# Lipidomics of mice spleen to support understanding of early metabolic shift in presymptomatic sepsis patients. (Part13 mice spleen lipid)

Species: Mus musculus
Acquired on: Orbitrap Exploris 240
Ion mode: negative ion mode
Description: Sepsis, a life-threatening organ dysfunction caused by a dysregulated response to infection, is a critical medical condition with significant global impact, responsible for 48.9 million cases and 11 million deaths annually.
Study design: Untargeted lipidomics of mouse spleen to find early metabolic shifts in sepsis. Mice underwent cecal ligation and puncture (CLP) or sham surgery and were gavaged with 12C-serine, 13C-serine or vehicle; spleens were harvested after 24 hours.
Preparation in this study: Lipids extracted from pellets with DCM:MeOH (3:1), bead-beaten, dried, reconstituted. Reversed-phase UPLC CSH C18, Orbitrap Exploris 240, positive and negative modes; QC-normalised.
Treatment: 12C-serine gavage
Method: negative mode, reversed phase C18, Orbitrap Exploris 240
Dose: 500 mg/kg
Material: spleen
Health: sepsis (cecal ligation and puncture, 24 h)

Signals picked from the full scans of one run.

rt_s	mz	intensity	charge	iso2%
1262	718.854	4.6e5	1	-
1262	672.858	4.0e5	-	-
1262	536.884	3.7e5	-	-
1262	870.804	2.0e5	1	-
1262	802.816	1.7e5	1	-
1262	934.782	1.7e5	1	-
1262	696.860	1.7e5	1	30
1262	296.951	1.4e5	-	-
1262	990.804	1.4e5	-	-
1262	756.820	1.3e5	-	-
1262	938.791	1.2e5	1	-
1263	378.918	6.8e5	-	-
1263	514.893	5.0e5	1	-
1263	786.841	3.9e5	-	-
1263	666.842	2.2e5	-	-
1263	780.825	1.4e5	-	-
1263	662.834	1.3e5	-	-
1263	446.905	4.7e5	-	-
1264	928.771	1.5e5	-	-
1264	322.904	1.4e5	-	-
1264	295.955	1.2e5	-	-
1265	310.931	3.9e5	-	-
1265	598.854	1.7e5	-	-
1265	254.917	1.7e5	-	-
1265	628.873	1.4e5	-	-
1265	560.886	1.3e5	1	-
1266	492.898	1.3e5	-	-
1266	352.853	1.3e5	-	-
1267	644.850	1.6e5	-	-
1268	420.841	2.0e5	-	-
1268	576.863	1.9e5	-	-
1268	712.837	1.4e5	-	-
1269	424.911	1.5e5	-	-
1273	508.876	2.3e5	-	-
1273	706.821	1.2e5	-	-
1275	638.833	1.9e5	-	-
1279	352.853	7.5e5	-	-
1279	225.897	7.4e5	-	-
1279	239.949	6.3e5	-	-
1279	205.988	3.0e5	-	-
1279	227.894	2.7e5	-	-
1279	241.946	2.4e5	-	-
